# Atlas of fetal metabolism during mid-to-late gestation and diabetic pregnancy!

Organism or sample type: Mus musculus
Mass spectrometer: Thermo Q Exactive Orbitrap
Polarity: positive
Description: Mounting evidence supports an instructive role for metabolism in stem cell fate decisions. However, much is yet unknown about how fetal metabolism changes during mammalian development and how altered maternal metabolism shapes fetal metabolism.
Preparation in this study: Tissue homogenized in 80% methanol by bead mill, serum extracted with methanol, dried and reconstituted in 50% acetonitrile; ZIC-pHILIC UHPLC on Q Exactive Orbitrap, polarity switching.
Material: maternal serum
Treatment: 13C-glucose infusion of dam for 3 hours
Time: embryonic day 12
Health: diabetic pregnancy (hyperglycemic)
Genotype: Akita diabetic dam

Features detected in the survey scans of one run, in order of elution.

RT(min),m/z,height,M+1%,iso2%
14.93,251.977,2.9e4,-,-
14.93,220.925,2.7e4,-,-
14.93,277.957,1.6e4,-,-
14.93,311.944,1.4e4,-,-
14.93,256.983,1.4e4,-,-
14.93,432.886,1.4e4,-,-
14.93,221.016,1.2e4,-,-
14.93,216.047,1.1e4,-,-
14.93,275.977,1.1e4,-,-
14.93,257.967,1.1e4,-,-
14.93,434.865,8.5e3,-,-
14.93,218.936,8.0e3,-,-
14.93,157.085,6.7e3,-,-
14.93,334.960,6.5e3,-,-
14.93,190.143,6.1e3,-,-
14.93,160.060,5.9e3,-,-
14.93,104.082,5.9e3,-,-
14.93,144.138,5.7e3,-,-
14.93,394.967,5.7e3,-,-
14.93,204.055,5.2e3,-,-
14.93,242.157,5.2e3,-,-
14.93,112.076,5.1e3,-,-
14.93,331.001,4.8e3,-,-
14.93,334.910,4.8e3,-,-
14.93,163.075,4.6e3,-,-
14.93,516.857,4.3e3,-,-
14.98,351.936,5.4e4,-,-
14.98,122.081,4.2e4,-,-
14.98,545.997,1.2e4,-,-
14.98,280.983,1.0e4,-,-
14.98,117.070,9.7e3,-,-
14.98,331.943,8.7e3,-,-
14.98,427.930,6.7e3,-,-
14.98,195.977,5.8e3,-,-
14.98,335.156,5.5e3,-,-
15.04,212.086,3.3e4,-,-
15.04,212.179,3.1e4,-,-
15.04,233.967,2.1e4,-,-
15.04,194.098,8.8e3,-,-
15.04,414.875,7.1e3,-,-
15.04,308.999,7.1e3,-,-
15.04,367.910,6.1e3,-,-
15.04,496.868,6.0e3,-,-
15.04,335.944,5.4e3,-,-
15.04,95.061,5.3e3,-,-
15.04,253.966,4.9e3,-,-
15.04,511.901,4.5e3,-,-
15.10,257.152,2.6e4,-,-
15.10,155.990,6.9e3,-,-
15.10,199.997,6.1e3,-,-
15.10,541.041,6.0e3,-,-
15.10,289.933,5.5e3,-,-
15.10,347.965,5.4e3,-,-
15.10,129.066,5.1e3,-,-
15.10,299.956,4.9e3,-,-
15.10,445.054,4.4e3,-,-
15.10,189.113,4.3e3,-,-
15.15,173.016,1.8e4,-,-
15.15,294.024,1.1e4,-,-
15.15,316.990,7.4e3,-,-
15.15,313.933,6.2e3,-,-
15.15,379.898,5.3e3,-,-
15.22,274.993,3.8e4,-,-
15.22,373.944,2.1e4,-,-
15.22,269.004,1.5e4,-,-
15.22,454.867,1.3e4,-,-
15.22,173.116,7.8e3,-,-
15.22,142.122,6.4e3,-,-
15.22,127.075,5.2e3,-,-
15.22,206.102,4.4e3,-,-
15.27,193.094,9.1e4,-,-
15.27,209.068,4.8e4,-,-
15.27,250.993,4.1e4,-,-
15.27,370.981,2.4e4,-,-
15.27,201.123,5.7e3,-,-
15.27,135.080,5.4e3,-,-
15.27,251.992,4.6e3,-,-
15.27,200.164,4.6e3,-,-
15.33,198.000,4.1e4,-,-
15.33,235.080,2.7e4,-,-
15.33,174.000,2.2e4,-,-
15.33,352.936,8.1e3,-,-
15.33,199.980,7.9e3,-,-
15.33,142.938,6.8e3,-,-
15.33,156.002,6.8e3,-,-
15.33,355.944,6.4e3,-,-
15.33,377.924,6.3e3,-,-
15.33,205.118,5.5e3,-,-
15.33,390.011,5.2e3,-,-
15.39,212.175,3.2e4,-,-
15.39,313.954,9.1e3,-,-
15.39,352.920,7.4e3,-,-
15.39,209.072,6.0e3,-,-
15.39,198.112,5.9e3,-,-
15.39,552.833,4.9e3,-,-
15.39,262.906,4.4e3,-,-
15.39,198.016,4.1e3,-,-
15.39,216.159,4.1e3,-,-
15.39,188.091,4.0e3,-,-
15.45,197.016,7.9e4,-,-
15.45,452.879,2.6e4,22,-
15.45,274.943,2.2e4,-,-
15.45,203.052,2.0e4,-,-
15.45,235.977,6.2e3,-,-
15.45,275.942,6.0e3,-,-
15.45,572.824,5.4e3,-,-
15.45,436.857,5.3e3,-,-
15.45,585.989,4.8e3,-,-
15.51,297.959,4.6e4,-,-
15.51,212.015,1.7e4,-,-
15.51,240.047,1.0e4,-,-
15.51,538.838,9.5e3,-,-
15.51,390.876,7.8e3,-,-
15.51,450.009,7.2e3,-,-
15.51,376.936,6.1e3,-,-
15.51,275.956,5.9e3,-,-
15.51,180.002,5.7e3,-,-
15.51,251.054,5.5e3,-,-
15.57,236.072,1.8e4,-,-
15.57,102.013,6.4e3,-,-
15.57,171.172,5.0e3,-,-
15.62,356.888,5.1e3,-,-
15.68,143.039,1.5e5,5,-
15.68,202.068,4.0e4,19,-
15.68,212.058,3.1e4,-,-
15.68,126.052,2.4e4,-,-
15.68,476.850,9.0e3,-,-
15.68,140.959,8.7e3,-,-
15.68,252.048,6.5e3,-,-
15.68,150.076,5.7e3,-,-
15.68,298.958,5.5e3,-,-
15.74,142.948,9.0e4,-,-
15.74,273.959,6.7e4,-,-
15.74,418.892,4.0e4,18,-
15.74,212.131,2.0e4,-,-
15.74,438.839,1.6e4,-,-
15.74,142.026,1.1e4,-,-
15.74,258.979,7.8e3,-,-
15.74,219.026,4.8e3,-,-
15.74,187.132,4.4e3,-,-
15.80,119.040,7.8e4,-,-
15.80,250.050,7.5e4,-,-
15.80,374.902,4.6e4,16,-
15.80,219.982,4.4e4,-,-
15.80,300.922,1.7e4,-,-
15.80,162.070,1.3e4,-,-
15.80,180.903,1.2e4,-,-
15.80,242.906,1.2e4,-,-
15.80,536.861,1.1e4,-,-
15.80,146.925,1.1e4,-,-
15.80,208.088,1.0e4,-,-
15.80,178.968,9.7e3,-,-
15.80,222.946,9.3e3,-,-
15.80,164.920,7.3e3,-,-
15.80,462.881,6.8e3,-,-
15.80,201.112,6.2e3,-,-
15.80,344.891,5.4e3,-,-
15.80,204.117,5.2e3,-,-
15.80,151.086,4.8e3,-,-
15.80,360.901,4.8e3,-,-
15.80,163.075,4.4e3,-,-
15.80,95.040,4.3e3,-,-
15.86,296.925,4.3e4,11,-
15.86,195.982,3.7e4,-,-
15.86,120.024,1.3e4,-,-
15.86,196.966,1.3e4,-,-
15.86,266.914,9.8e3,-,-
15.86,440.874,9.6e3,-,-
15.86,160.901,9.2e3,-,-
15.86,522.822,7.6e3,-,-
15.86,240.918,6.9e3,-,-
15.86,272.032,5.9e3,-,-
15.86,239.013,5.3e3,-,-
15.86,156.945,4.3e3,-,-
15.91,422.863,2.1e4,19,-
15.91,378.873,1.5e4,-,-
15.91,384.904,1.3e4,-,-
15.91,215.076,9.5e3,-,-
15.91,376.890,5.0e3,-,-
15.97,144.927,1.5e5,-,-
15.97,340.914,3.2e4,-,-
15.97,212.178,2.3e4,-,-
15.97,458.884,1.2e4,-,-
15.97,544.802,8.3e3,-,-
15.97,278.927,5.7e3,-,-
15.97,255.068,5.0e3,-,-
16.04,164.930,8.1e4,-,-
16.04,184.919,6.8e4,-,-
16.04,218.948,4.0e4,-,-
16.04,362.896,2.5e4,-,-
16.04,406.886,2.3e4,-,-
16.04,159.995,1.5e4,-,-
16.04,524.856,1.4e4,-,-
16.04,262.937,1.2e4,-,-
16.04,528.828,1.2e4,-,-
16.04,462.856,1.0e4,-,-
16.04,608.838,9.5e3,-,-
16.04,188.027,8.7e3,-,-
16.04,246.922,7.5e3,-,-
16.04,218.042,7.3e3,-,-
